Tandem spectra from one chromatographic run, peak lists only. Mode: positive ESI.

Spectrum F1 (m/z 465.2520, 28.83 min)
m=69.0704;h=3|m=89.0601;h=5|m=101.0602;h=4|m=104.1074;h=4|m=133.0861;h=3|m=184.0718;h=3|m=200.9737;h=5|m=343.1602;h=4|m=345.1758;h=7|m=345.2101;h=100|m=346.2134;h=12|m=363.2208;h=39|m=364.2243;h=6|m=385.2929;h=5

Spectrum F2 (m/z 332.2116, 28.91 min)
m=57.0705;h=2|m=98.9845;h=31|m=174.9389;h=2|m=176.9378;h=2|m=176.9890;h=3|m=180.8639;h=3|m=242.8638;h=6|m=258.8769;h=5|m=259.8775;h=11|m=260.8747;h=35|m=268.2633;h=8|m=269.2666;h=19|m=270.2697;h=66|m=271.2723;h=8|m=285.8566;h=4|m=286.8542;h=12|m=302.8658;h=4|m=303.8673;h=16|m=304.8645;h=43|m=332.2122;h=100

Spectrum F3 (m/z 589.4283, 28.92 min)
m=60.0236;h=1|m=71.0634;h=1|m=71.0862;h=1|m=81.0705;h=1|m=89.0604;h=2|m=90.9769;h=1|m=104.1072;h=1|m=139.0155;h=1|m=218.8569;h=1|m=361.1811;h=2|m=364.2160;h=1|m=369.1765;h=2|m=589.4272;h=100

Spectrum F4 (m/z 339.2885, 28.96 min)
m=55.0550;h=23|m=57.0343;h=23|m=57.0707;h=48|m=67.0549;h=32|m=69.0706;h=74|m=71.0862;h=28|m=81.0704;h=55|m=83.0860;h=71|m=93.0703;h=21|m=95.0859;h=65|m=97.1015;h=47|m=107.0859;h=26|m=109.1014;h=46|m=111.1170;h=23|m=121.1014;h=39|m=135.1168;h=45|m=149.1325;h=22|m=270.8759;h=20|m=302.8675;h=19|m=305.1262;h=41|m=311.1888;h=57|m=339.2884;h=100

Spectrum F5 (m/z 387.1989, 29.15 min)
m=57.0707;h=7|m=59.0500;h=7|m=59.0611;h=6|m=60.0815;h=10|m=69.0706;h=10|m=111.1171;h=4|m=149.0233;h=27|m=164.9891;h=4|m=191.0318;h=6|m=212.9523;h=21|m=230.9634;h=6|m=247.0941;h=14|m=256.9427;h=20|m=263.0891;h=13|m=274.9529;h=100|m=275.9565;h=6|m=278.1113;h=4|m=287.1464;h=74|m=288.1505;h=5|m=315.2206;h=5|m=359.2458;h=9|m=387.1970;h=44

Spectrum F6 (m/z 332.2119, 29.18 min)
m=57.0706;h=2|m=71.0861;h=2|m=98.9846;h=27|m=174.9393;h=2|m=176.9887;h=2|m=180.8629;h=2|m=240.2686;h=2|m=241.8666;h=2|m=242.8637;h=6|m=258.8767;h=4|m=259.8776;h=14|m=260.8748;h=38|m=268.2632;h=7|m=269.2667;h=18|m=270.2697;h=65|m=271.2726;h=6|m=285.8558;h=4|m=286.8537;h=12|m=302.8663;h=3|m=303.8676;h=16|m=304.8645;h=41|m=332.2123;h=100

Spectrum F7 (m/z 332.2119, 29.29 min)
m=57.0705;h=2|m=91.0546;h=2|m=98.9846;h=30|m=174.9391;h=2|m=176.9889;h=3|m=180.8634;h=3|m=240.2683;h=2|m=241.8671;h=2|m=242.8640;h=5|m=258.8769;h=5|m=259.8777;h=12|m=260.8747;h=37|m=268.2632;h=7|m=269.2666;h=17|m=270.2698;h=62|m=271.2728;h=7|m=285.8569;h=3|m=286.8540;h=13|m=302.8675;h=4|m=303.8676;h=16|m=304.8644;h=48|m=332.2124;h=100

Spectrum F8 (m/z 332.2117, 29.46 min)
m=57.0705;h=2|m=98.9845;h=28|m=174.9393;h=2|m=176.9893;h=2|m=180.8638;h=3|m=241.8677;h=2|m=242.8642;h=5|m=258.8778;h=4|m=259.8777;h=11|m=260.8746;h=34|m=268.2630;h=8|m=269.2666;h=18|m=270.2698;h=63|m=271.2722;h=6|m=285.8553;h=3|m=286.8538;h=11|m=302.8681;h=3|m=303.8673;h=15|m=304.8645;h=38|m=332.2123;h=100

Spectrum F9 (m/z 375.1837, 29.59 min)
m=66.9945;h=2|m=81.0703;h=1|m=84.9602;h=35|m=90.9772;h=3|m=102.9707;h=9|m=120.9811;h=4|m=224.9132;h=1|m=270.8775;h=2|m=315.1634;h=4|m=329.1790;h=2|m=334.8058;h=4|m=343.1588;h=1|m=343.1950;h=9|m=361.2046;h=1|m=375.1844;h=100

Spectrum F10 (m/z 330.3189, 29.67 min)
m=67.0044;h=3|m=98.9846;h=11|m=258.8769;h=4|m=268.2633;h=100|m=269.2666;h=54|m=270.2714;h=2|m=302.8676;h=5

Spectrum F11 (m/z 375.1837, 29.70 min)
m=81.0704;h=1|m=84.9602;h=35|m=90.9772;h=4|m=95.0860;h=2|m=102.9706;h=7|m=109.1014;h=1|m=120.9810;h=3|m=259.0531;h=1|m=270.8771;h=2|m=315.1297;h=1|m=315.1631;h=3|m=317.0945;h=1|m=329.1796;h=2|m=334.8063;h=4|m=343.1589;h=2|m=343.1953;h=11|m=344.1984;h=1|m=360.7874;h=1|m=361.2045;h=1|m=375.1842;h=100

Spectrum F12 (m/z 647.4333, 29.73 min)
m=343.1942;h=100|m=344.1971;h=7|m=349.1487;h=3|m=361.2050;h=13|m=365.1452;h=3|m=367.1612;h=13

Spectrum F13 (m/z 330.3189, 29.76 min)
m=98.9845;h=13|m=258.8771;h=5|m=268.2632;h=100|m=269.2664;h=56|m=270.2696;h=2|m=302.8667;h=7|m=330.3178;h=2

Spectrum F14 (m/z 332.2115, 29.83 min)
m=98.9846;h=30|m=174.9391;h=2|m=176.9887;h=2|m=180.8638;h=2|m=242.8640;h=6|m=258.8775;h=4|m=259.8774;h=11|m=260.8748;h=38|m=268.2630;h=8|m=269.2668;h=19|m=270.2699;h=63|m=271.2725;h=7|m=285.8569;h=4|m=286.8538;h=14|m=302.8672;h=3|m=303.8675;h=14|m=304.8645;h=41|m=332.2124;h=100

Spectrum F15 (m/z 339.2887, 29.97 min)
m=55.0550;h=12|m=57.0342;h=11|m=57.0707;h=21|m=67.0549;h=15|m=69.0705;h=38|m=71.0861;h=17|m=81.0704;h=30|m=83.0860;h=37|m=95.0859;h=41|m=97.1016;h=28|m=109.1015;h=28|m=111.1171;h=15|m=121.1014;h=22|m=123.1168;h=10|m=135.1168;h=25|m=142.9387;h=9|m=149.1327;h=14|m=247.2417;h=12|m=265.2522;h=17|m=270.8763;h=14|m=311.1889;h=14|m=339.2875;h=100

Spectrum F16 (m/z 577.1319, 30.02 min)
m=61.9045;h=6|m=104.1073;h=7|m=122.1623;h=6|m=272.8760;h=6|m=287.1473;h=7|m=343.1609;h=8|m=345.1776;h=98|m=346.1801;h=35|m=347.1743;h=83|m=348.1768;h=38|m=349.1727;h=100|m=363.1860;h=11|m=365.1844;h=8|m=367.1817;h=23|m=497.2825;h=13|m=501.1161;h=23|m=505.3405;h=7|m=519.1277;h=29

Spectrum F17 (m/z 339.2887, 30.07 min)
m=55.0550;h=15|m=57.0343;h=13|m=57.0707;h=22|m=67.0549;h=20|m=69.0705;h=39|m=71.0862;h=16|m=81.0705;h=27|m=83.0861;h=43|m=93.0704;h=10|m=95.0860;h=47|m=97.1016;h=36|m=109.1014;h=27|m=111.1170;h=13|m=121.1014;h=25|m=123.1171;h=11|m=135.1169;h=29|m=149.1322;h=12|m=247.2413;h=12|m=265.2526;h=17|m=270.8755;h=11|m=311.1902;h=11|m=339.2879;h=100

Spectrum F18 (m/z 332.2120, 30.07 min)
m=57.0705;h=2|m=98.9845;h=28|m=174.9394;h=2|m=176.9894;h=2|m=180.8633;h=2|m=242.8643;h=5|m=258.8774;h=4|m=259.8776;h=12|m=260.8747;h=34|m=268.2633;h=6|m=269.2667;h=18|m=270.2698;h=63|m=271.2725;h=6|m=285.8567;h=3|m=286.8537;h=11|m=302.8660;h=3|m=303.8677;h=13|m=304.8645;h=38|m=332.2124;h=100

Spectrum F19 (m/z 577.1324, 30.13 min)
m=89.0599;h=5|m=263.2357;h=5|m=272.8740;h=5|m=341.1433;h=7|m=343.1611;h=8|m=344.1627;h=6|m=345.1776;h=100|m=346.1790;h=23|m=347.1740;h=72|m=348.1744;h=31|m=349.1726;h=90|m=363.1860;h=29|m=365.1857;h=22|m=366.1878;h=15|m=367.1835;h=21|m=477.1189;h=21|m=493.1105;h=6|m=497.2812;h=19|m=501.1168;h=22|m=518.1305;h=6|m=519.1282;h=59|m=520.1331;h=5

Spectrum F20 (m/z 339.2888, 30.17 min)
m=55.0549;h=18|m=57.0343;h=19|m=57.0707;h=31|m=67.0549;h=19|m=69.0705;h=48|m=71.0862;h=16|m=81.0704;h=39|m=83.0861;h=48|m=85.1017;h=12|m=93.0704;h=11|m=95.0860;h=48|m=97.1015;h=35|m=107.0857;h=14|m=109.1015;h=30|m=111.1171;h=16|m=121.1013;h=32|m=123.1170;h=12|m=135.1167;h=32|m=149.1324;h=16|m=247.2420;h=15|m=265.2526;h=22|m=339.2878;h=100

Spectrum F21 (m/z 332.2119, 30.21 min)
m=98.9845;h=27|m=176.9887;h=2|m=180.8637;h=2|m=241.8666;h=2|m=242.8640;h=5|m=258.8769;h=4|m=259.8775;h=10|m=260.8748;h=31|m=268.2630;h=7|m=269.2664;h=17|m=270.2698;h=60|m=271.2727;h=5|m=285.8569;h=4|m=286.8539;h=10|m=302.8662;h=3|m=303.8674;h=12|m=304.8646;h=34|m=332.2124;h=100

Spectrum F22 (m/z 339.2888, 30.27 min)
m=55.0549;h=14|m=57.0343;h=12|m=57.0707;h=26|m=67.0550;h=19|m=69.0706;h=40|m=71.0862;h=16|m=81.0704;h=31|m=83.0861;h=38|m=85.1018;h=12|m=95.0859;h=38|m=97.1016;h=31|m=109.1015;h=30|m=111.1168;h=14|m=121.1012;h=24|m=123.1171;h=12|m=135.1167;h=28|m=142.9385;h=12|m=149.1324;h=12|m=265.2524;h=15|m=270.8764;h=13|m=311.1886;h=11|m=339.2877;h=100

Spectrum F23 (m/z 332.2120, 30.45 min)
m=57.0705;h=2|m=69.0703;h=2|m=83.0858;h=2|m=95.0858;h=2|m=97.1013;h=2|m=98.9846;h=25|m=176.9895;h=3|m=180.8639;h=3|m=242.8639;h=5|m=258.8773;h=4|m=259.8774;h=11|m=260.8747;h=36|m=268.2633;h=6|m=269.2668;h=19|m=270.2697;h=60|m=271.2728;h=6|m=285.8561;h=5|m=286.8537;h=10|m=302.8670;h=3|m=303.8669;h=12|m=304.8645;h=41|m=332.2124;h=100

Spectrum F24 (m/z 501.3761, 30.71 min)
m=59.0499;h=21|m=117.0912;h=7|m=258.9390;h=1|m=270.8774;h=2|m=272.8753;h=3|m=274.8719;h=2|m=276.9492;h=5|m=279.2325;h=1|m=334.8062;h=2|m=336.8030;h=5|m=338.8009;h=12|m=339.8024;h=1|m=343.1593;h=3|m=343.1956;h=3|m=345.1580;h=2|m=347.1582;h=2|m=354.7953;h=1|m=360.7866;h=2|m=362.7828;h=4|m=364.7793;h=5|m=459.2495;h=4|m=501.3763;h=100

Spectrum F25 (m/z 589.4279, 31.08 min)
m=59.0499;h=2|m=89.0601;h=2|m=90.0366;h=1|m=104.1073;h=2|m=139.0159;h=2|m=318.0648;h=1|m=495.1103;h=2|m=589.4277;h=100

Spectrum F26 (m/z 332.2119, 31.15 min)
m=57.0706;h=2|m=69.0707;h=3|m=83.0862;h=4|m=95.0858;h=3|m=97.1017;h=3|m=98.9846;h=28|m=174.9384;h=2|m=242.8639;h=4|m=258.8769;h=5|m=259.8774;h=12|m=260.8747;h=38|m=268.2636;h=7|m=269.2667;h=17|m=270.2698;h=65|m=271.2725;h=7|m=285.8568;h=4|m=286.8538;h=12|m=302.8667;h=4|m=303.8671;h=18|m=304.8645;h=45|m=329.1462;h=3|m=332.2124;h=100

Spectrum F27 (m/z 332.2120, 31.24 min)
m=57.0705;h=3|m=69.0705;h=3|m=83.0859;h=2|m=95.0860;h=3|m=98.9846;h=28|m=176.9894;h=2|m=180.8635;h=3|m=242.8636;h=6|m=258.8776;h=4|m=259.8776;h=13|m=260.8748;h=37|m=268.2635;h=8|m=269.2667;h=18|m=270.2699;h=62|m=271.2727;h=6|m=285.8565;h=6|m=286.8542;h=13|m=302.8676;h=2|m=303.8677;h=15|m=304.8646;h=39|m=329.1468;h=3|m=332.2123;h=100

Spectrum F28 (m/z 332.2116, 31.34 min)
m=69.0705;h=3|m=81.0704;h=2|m=83.0860;h=2|m=98.9845;h=26|m=174.9397;h=2|m=176.9887;h=2|m=180.8640;h=2|m=242.8635;h=6|m=258.8770;h=4|m=259.8775;h=11|m=260.8747;h=34|m=268.2634;h=7|m=269.2666;h=18|m=270.2697;h=58|m=271.2727;h=6|m=285.8566;h=4|m=286.8537;h=11|m=302.8669;h=3|m=303.8676;h=15|m=304.8645;h=42|m=329.1447;h=2|m=332.2123;h=100

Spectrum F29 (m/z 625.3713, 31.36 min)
m=59.0499;h=3|m=104.1075;h=2|m=139.0153;h=2|m=146.8888;h=1|m=211.9917;h=1|m=219.0623;h=1|m=243.0636;h=5|m=262.2520;h=2|m=308.1967;h=5|m=395.1931;h=18|m=396.1965;h=1|m=397.1892;h=12|m=398.1916;h=3|m=429.2984;h=2|m=458.7405;h=1|m=545.4037;h=7|m=546.4045;h=2|m=584.3879;h=4|m=584.8813;h=7|m=593.3618;h=1|m=610.3464;h=6|m=625.3710;h=100

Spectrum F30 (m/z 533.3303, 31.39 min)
m=71.9388;h=2|m=90.9776;h=3|m=104.1078;h=3|m=130.8685;h=2|m=168.0781;h=3|m=272.8750;h=3|m=323.7264;h=3|m=338.8021;h=6|m=343.1628;h=4|m=360.7821;h=4|m=362.7814;h=4|m=364.7801;h=11|m=453.2547;h=23|m=487.3234;h=5|m=515.2390;h=4|m=533.3253;h=100

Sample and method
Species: Vulcanidas insolatus
MS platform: Q Exactive
Preparation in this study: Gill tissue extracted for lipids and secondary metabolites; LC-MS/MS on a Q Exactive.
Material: gill tissue
Title: Bathymodiolus comp
Accession: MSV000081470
